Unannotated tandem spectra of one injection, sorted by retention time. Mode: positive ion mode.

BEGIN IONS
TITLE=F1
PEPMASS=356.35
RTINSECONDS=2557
268.2935 4
286.3430 4
308.2831 6
311.2948 8
321.3210 3
326.3496 72
328.3733 6
338.4195 65
339.3442 100
END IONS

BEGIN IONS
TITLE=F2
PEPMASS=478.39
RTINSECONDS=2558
308.3429 7
404.4251 5
418.3087 2
420.4287 3
422.4016 2
423.3253 3
433.3097 100
434.2402 2
460.4480 28
461.4686 10
END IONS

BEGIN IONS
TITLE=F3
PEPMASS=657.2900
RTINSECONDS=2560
358.0175 22
545.4745 7
555.5528 5
599.7179 9
601.4471 47
621.0714 6
622.2911 100
638.9670 12
639.6908 61
640.3463 78
END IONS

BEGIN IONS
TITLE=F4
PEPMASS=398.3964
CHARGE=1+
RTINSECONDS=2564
146.0642 24
299.1977 16
342.3205 7
343.1397 11
352.4096 9
356.2963 16
362.3583 5
368.4056 8
380.4250 100
381.3478 42
END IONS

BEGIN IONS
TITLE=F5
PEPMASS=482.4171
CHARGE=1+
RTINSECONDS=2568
137.0757 2
154.1096 2
214.1075 5
308.3512 49
365.3956 2
404.4195 4
408.3966 4
447.3963 3
464.3994 19
465.4184 100
END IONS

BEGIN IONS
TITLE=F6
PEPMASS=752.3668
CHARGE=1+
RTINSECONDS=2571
95.0751 5
102.1272 13
111.1365 5
115.0749 14
184.0726 100
200.1803 5
223.2135 5
252.1339 4
361.0070 4
649.7178 4
END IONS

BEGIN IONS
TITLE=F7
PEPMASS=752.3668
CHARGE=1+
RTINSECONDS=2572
184.0318 41
651.3568 45
654.6676 17
692.5699 22
693.7593 21
696.8402 19
733.5841 28
734.6165 100
735.5887 45
740.8398 25
END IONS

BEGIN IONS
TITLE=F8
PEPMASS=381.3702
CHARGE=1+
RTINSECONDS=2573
227.1250 9
241.2779 8
255.2737 8
269.3211 10
283.3315 9
297.3328 8
325.2950 25
345.3617 21
363.3484 100
364.2925 12
END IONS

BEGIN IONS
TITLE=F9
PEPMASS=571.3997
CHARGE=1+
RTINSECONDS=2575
449.4549 8
459.4066 9
470.4977 8
513.5710 19
515.3467 63
536.5036 14
552.5848 18
553.5266 100
554.4733 23
563.2122 38
END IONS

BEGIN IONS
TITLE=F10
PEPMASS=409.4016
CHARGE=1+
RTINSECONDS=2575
95.0848 61
97.1004 54
109.1005 89
111.1163 56
123.1162 100
125.1318 28
137.1318 52
151.1472 48
165.1629 33
391.3925 37
END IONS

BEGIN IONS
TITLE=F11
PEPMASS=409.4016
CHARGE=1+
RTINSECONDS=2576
137.0593 3
151.1776 3
237.2442 3
255.1939 5
267.2924 2
309.3853 3
367.3016 4
373.4084 13
391.3627 100
392.4377 8
END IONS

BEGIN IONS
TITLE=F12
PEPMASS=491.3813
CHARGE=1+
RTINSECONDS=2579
138.1342 6
378.3768 8
431.3828 11
433.4814 10
434.4462 15
435.3904 5
445.4250 5
455.4186 7
473.4648 100
474.4857 10
END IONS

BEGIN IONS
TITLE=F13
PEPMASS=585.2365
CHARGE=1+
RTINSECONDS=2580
211.1432 25
340.0600 41
341.1266 5
525.3894 5
527.5248 5
528.4706 8
529.3713 33
566.5392 28
567.6638 100
568.2845 75
END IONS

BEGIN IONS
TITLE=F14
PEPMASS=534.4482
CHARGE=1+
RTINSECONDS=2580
95.0848 55
96.0804 84
97.0648 68
109.1002 100
113.0590 53
123.0793 86
123.1166 95
137.1313 75
262.0182 50
516.5072 65
END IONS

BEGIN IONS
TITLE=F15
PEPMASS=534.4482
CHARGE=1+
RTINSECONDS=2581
436.4693 5
476.5298 8
478.4908 6
479.2813 10
489.5653 5
498.6065 9
499.4086 9
516.5114 100
517.5189 35
525.4340 5
END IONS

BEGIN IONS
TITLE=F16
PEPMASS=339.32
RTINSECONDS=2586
213.2185 6
227.2774 7
241.2643 5
247.3000 4
255.2736 5
283.2570 8
303.3221 18
304.3474 11
321.3304 100
322.3325 24
END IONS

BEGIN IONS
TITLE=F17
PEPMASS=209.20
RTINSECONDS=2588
109.1124 2
135.1735 2
148.9900 73
151.0521 4
153.1426 5
167.0657 44
191.0805 100
192.1119 2
END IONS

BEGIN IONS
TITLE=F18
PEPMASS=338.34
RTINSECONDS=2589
97.1004 7
198.2323 6
212.2657 8
226.2288 9
240.2564 8
254.2991 8
268.3326 9
282.3327 10
320.3813 13
321.3044 100
END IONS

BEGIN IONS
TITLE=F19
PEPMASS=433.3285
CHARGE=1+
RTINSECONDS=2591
85.1151 45
99.0843 19
127.1033 70
141.1375 82
149.0127 50
275.0949 100
289.0950 95
293.1315 40
307.2101 40
415.3977 25
END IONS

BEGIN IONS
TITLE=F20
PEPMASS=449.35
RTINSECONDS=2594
85.1181 16
123.0516 12
141.1599 25
142.1314 22
290.1788 13
291.1406 22
308.1563 24
309.1944 34
391.3671 13
431.4041 100
END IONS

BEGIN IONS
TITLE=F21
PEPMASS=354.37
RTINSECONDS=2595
284.3145 100
286.2567 13
294.3447 8
295.3352 52
298.2935 10
312.3395 30
322.3394 8
326.3926 6
336.4027 48
337.4160 17
END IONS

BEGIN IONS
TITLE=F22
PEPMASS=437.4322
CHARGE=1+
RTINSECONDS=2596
95.0849 48
97.1005 65
109.1006 95
111.1162 79
123.1163 93
137.1319 59
151.1474 100
165.1630 32
392.3870 45
437.4373 44
END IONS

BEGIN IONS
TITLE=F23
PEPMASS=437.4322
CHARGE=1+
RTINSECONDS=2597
109.0607 10
111.1480 8
123.0653 11
151.1408 23
377.3506 9
381.1605 9
392.3730 21
393.4302 11
401.4012 15
419.3702 100
END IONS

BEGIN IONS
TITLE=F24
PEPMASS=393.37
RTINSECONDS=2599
95.0848 57
97.1005 37
109.1005 76
111.1162 41
123.1163 79
137.1319 91
151.1474 41
183.1373 79
375.3604 54
393.3674 100
END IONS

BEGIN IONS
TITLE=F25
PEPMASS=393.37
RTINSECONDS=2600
239.2052 10
249.2256 9
253.1948 9
281.2372 12
295.2733 10
309.2453 14
347.3791 8
357.4314 11
375.3871 100
376.2750 15
END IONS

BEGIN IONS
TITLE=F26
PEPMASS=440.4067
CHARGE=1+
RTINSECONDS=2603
283.2865 14
300.2869 19
340.3524 100
341.3408 2
366.3653 1
384.3733 9
422.3970 4
423.3850 8
440.4097 65
END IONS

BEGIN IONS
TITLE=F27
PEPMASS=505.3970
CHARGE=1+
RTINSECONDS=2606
237.2808 5
363.3825 6
417.3334 7
445.7178 12
448.5317 5
449.4205 12
459.9283 6
469.1751 8
487.4086 100
488.3087 12
END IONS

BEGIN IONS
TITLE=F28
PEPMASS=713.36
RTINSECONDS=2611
309.2511 2
337.4047 2
600.5669 2
601.4821 2
654.5359 9
657.3466 2
678.5701 2
694.7964 5
695.7339 24
696.4090 100
END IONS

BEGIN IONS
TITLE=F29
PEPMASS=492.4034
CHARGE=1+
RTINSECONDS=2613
138.1335 2
169.1676 4
266.2801 3
433.4799 6
437.3356 16
447.5125 21
448.3365 100
457.4287 7
475.4479 66
476.4770 4
END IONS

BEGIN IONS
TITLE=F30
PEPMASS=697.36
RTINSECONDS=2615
146.9810 10
227.2003 1
314.3399 2
340.0050 1
384.4173 6
474.4593 1
492.4772 3
514.4564 100
638.4487 98
658.6200 2
END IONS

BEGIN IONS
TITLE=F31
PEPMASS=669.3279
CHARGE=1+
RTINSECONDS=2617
295.3542 65
314.3366 57
356.3542 72
611.5151 16
613.4799 24
624.4547 100
630.7697 25
631.6891 21
651.4295 87
652.4646 98
END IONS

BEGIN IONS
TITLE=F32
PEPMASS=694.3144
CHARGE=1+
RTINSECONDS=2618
301.3442 10
319.3108 47
337.2925 100
355.4327 36
607.4504 7
638.2142 8
658.7262 52
675.7834 12
676.6196 23
677.6946 11
END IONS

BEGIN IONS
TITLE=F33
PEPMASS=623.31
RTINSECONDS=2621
267.2212 26
321.9629 17
511.1977 11
563.4810 2
565.4562 1
567.3094 100
604.6841 5
606.1583 65
END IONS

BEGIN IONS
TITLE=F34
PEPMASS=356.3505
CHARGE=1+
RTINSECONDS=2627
282.3208 1
295.2774 1
298.2917 1
300.2774 6
327.4063 2
339.3611 100
340.2699 1
END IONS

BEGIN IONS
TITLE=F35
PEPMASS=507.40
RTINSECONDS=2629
179.0807 1
183.2372 2
377.4577 1
447.3582 3
449.4823 3
451.2132 5
461.3748 4
471.4196 14
489.4734 100
490.3809 5
END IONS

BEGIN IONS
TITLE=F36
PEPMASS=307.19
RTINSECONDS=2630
95.0847 2
109.1002 2
123.1166 2
149.0227 100
149.1336 2
151.1476 2
167.0331 2
179.1043 2
251.0458 31
289.2876 2
END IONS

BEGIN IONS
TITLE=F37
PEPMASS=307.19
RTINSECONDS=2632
57.0323 3
99.0767 13
123.1429 2
141.1212 30
149.0085 100
167.0219 59
191.2305 2
249.3000 4
251.0666 14
289.2648 31
END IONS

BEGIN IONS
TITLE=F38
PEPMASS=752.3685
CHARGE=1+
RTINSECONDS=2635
184.0327 57
284.3469 49
480.4983 19
611.5450 43
662.4937 21
692.7084 40
693.6196 26
694.6471 34
734.6853 100
735.6498 43
END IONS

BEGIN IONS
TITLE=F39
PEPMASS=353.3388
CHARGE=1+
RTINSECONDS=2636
95.0849 28
97.1005 33
109.1006 32
111.1161 26
123.1161 24
135.1162 15
149.1319 20
297.1466 22
317.3187 15
335.3291 100
END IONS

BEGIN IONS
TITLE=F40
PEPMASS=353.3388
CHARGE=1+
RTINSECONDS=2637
111.0512 11
177.2270 6
267.2702 11
283.3412 7
295.2378 9
297.2181 15
307.3023 6
317.3548 32
335.3946 100
336.3978 8
END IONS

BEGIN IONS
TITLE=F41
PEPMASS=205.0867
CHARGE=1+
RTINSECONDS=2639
104.1253 18
109.1012 21
121.1010 34
135.1167 41
149.0603 23
149.1314 29
163.1113 25
163.1456 25
177.1254 23
205.0859 100
END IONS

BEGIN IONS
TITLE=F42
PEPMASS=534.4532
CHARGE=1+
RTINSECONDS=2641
95.0849 77
97.0646 59
109.1008 98
123.1163 100
299.9326 54
306.3155 54
307.3162 71
308.3310 97
516.4257 65
516.4857 94
END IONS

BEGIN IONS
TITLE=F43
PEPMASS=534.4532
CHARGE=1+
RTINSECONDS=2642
266.2914 4
447.3657 7
474.5448 10
476.5032 15
478.4792 8
479.3860 5
498.5897 7
502.4858 4
516.4990 100
517.4911 28
END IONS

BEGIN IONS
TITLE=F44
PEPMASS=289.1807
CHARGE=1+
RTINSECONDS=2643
107.0621 19
149.1639 20
177.1319 26
191.1649 25
205.2181 22
229.1476 16
243.2150 15
271.1436 100
272.0643 18
273.1429 23
END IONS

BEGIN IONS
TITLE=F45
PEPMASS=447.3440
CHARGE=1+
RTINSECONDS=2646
83.1107 4
85.1110 34
99.0957 22
141.0994 100
149.0907 6
167.1102 3
288.3564 9
289.1248 75
307.1261 81
307.7382 2
END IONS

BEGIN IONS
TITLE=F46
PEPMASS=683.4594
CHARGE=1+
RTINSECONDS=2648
311.1858 14
314.3200 16
370.4310 100
371.1897 11
581.6121 13
623.5856 25
625.5348 17
627.5430 19
665.5133 85
666.4370 57
END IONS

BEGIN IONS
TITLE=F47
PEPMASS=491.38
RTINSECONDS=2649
123.1066 6
378.3703 7
394.4477 9
431.3856 8
433.5049 9
434.4423 10
445.5025 4
455.4495 6
473.4413 100
474.4162 11
END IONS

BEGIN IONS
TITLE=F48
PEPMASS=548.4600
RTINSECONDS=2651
210.1915 8
490.4571 9
491.4817 8
493.2575 100
503.4696 8
512.5342 8
513.4948 34
516.3879 7
530.5385 84
531.5032 69
END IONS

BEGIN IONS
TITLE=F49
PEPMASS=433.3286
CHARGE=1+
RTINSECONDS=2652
85.1053 38
99.0723 15
127.0580 59
141.1100 69
148.9892 31
275.0755 98
289.0607 100
293.1292 21
307.1882 24
415.3260 19
END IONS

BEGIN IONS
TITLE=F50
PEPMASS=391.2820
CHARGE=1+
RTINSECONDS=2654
71.0878 15
113.1138 30
123.1327 3
148.9725 100
167.0746 20
261.2187 16
279.1222 97
333.3792 4
335.2368 7
373.3955 28
END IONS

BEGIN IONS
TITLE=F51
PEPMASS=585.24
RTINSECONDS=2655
211.1873 16
340.2256 35
341.3412 9
445.5123 10
472.5332 13
525.1339 7
529.3466 37
566.5876 26
567.6643 100
568.3098 79
END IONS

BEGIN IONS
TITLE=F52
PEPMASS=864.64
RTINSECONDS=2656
199.1681 1
227.1748 76
255.1979 100
283.2471 4
487.3211 3
509.2360 2
515.3521 3
679.6244 2
847.5339 37
864.6326 2
END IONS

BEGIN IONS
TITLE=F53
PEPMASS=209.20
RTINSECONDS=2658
97.1119 2
139.1669 8
149.0344 91
163.1678 2
167.0165 38
173.1686 3
181.2234 3
190.0728 7
191.0882 100
192.1359 1
END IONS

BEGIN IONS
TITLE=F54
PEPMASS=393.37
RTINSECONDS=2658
95.0848 33
109.1005 50
111.1162 27
123.1161 50
137.1318 60
151.1473 29
165.1629 27
183.1371 64
375.3600 55
393.3688 100
END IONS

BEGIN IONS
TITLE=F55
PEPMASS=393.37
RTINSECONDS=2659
239.1927 10
253.2143 10
267.2430 11
281.2529 12
295.2701 12
309.2984 19
323.2692 12
357.3912 12
375.3955 100
376.2662 15
END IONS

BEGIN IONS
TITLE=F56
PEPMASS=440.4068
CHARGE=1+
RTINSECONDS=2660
283.2801 12
300.3192 18
340.3637 100
384.3545 7
422.5013 4
423.4263 5
END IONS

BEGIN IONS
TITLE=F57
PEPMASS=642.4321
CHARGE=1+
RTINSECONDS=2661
91.0535 100
105.0329 17
111.0433 15
129.0538 24
267.2669 6
284.3307 4
328.3547 4
329.3583 5
340.3181 4
413.3239 9
END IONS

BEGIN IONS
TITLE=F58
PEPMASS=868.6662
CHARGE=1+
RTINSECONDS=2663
95.0849 1
199.1683 3
227.1994 95
255.2306 100
283.2616 3
END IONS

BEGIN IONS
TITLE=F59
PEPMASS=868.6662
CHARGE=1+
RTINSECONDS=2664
227.2052 71
255.2044 100
255.8774 5
283.2318 4
299.2554 3
359.3675 3
683.6699 3
850.6548 4
851.6716 8
868.6606 4
END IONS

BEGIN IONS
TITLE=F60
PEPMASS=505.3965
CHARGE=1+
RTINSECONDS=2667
209.1344 6
377.4327 11
420.2614 8
431.2450 5
447.6890 14
448.8144 16
449.4869 6
459.6918 10
487.5463 100
488.3653 10
END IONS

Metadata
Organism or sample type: Homo sapiens
Mass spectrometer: LTQ Orbitrap Velos
Time: 48 h
Treatment: icMERS-CoV infection
Material: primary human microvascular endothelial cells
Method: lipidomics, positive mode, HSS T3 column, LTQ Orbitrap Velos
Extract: MPLEx chloroform phase (lipids)
Dataset: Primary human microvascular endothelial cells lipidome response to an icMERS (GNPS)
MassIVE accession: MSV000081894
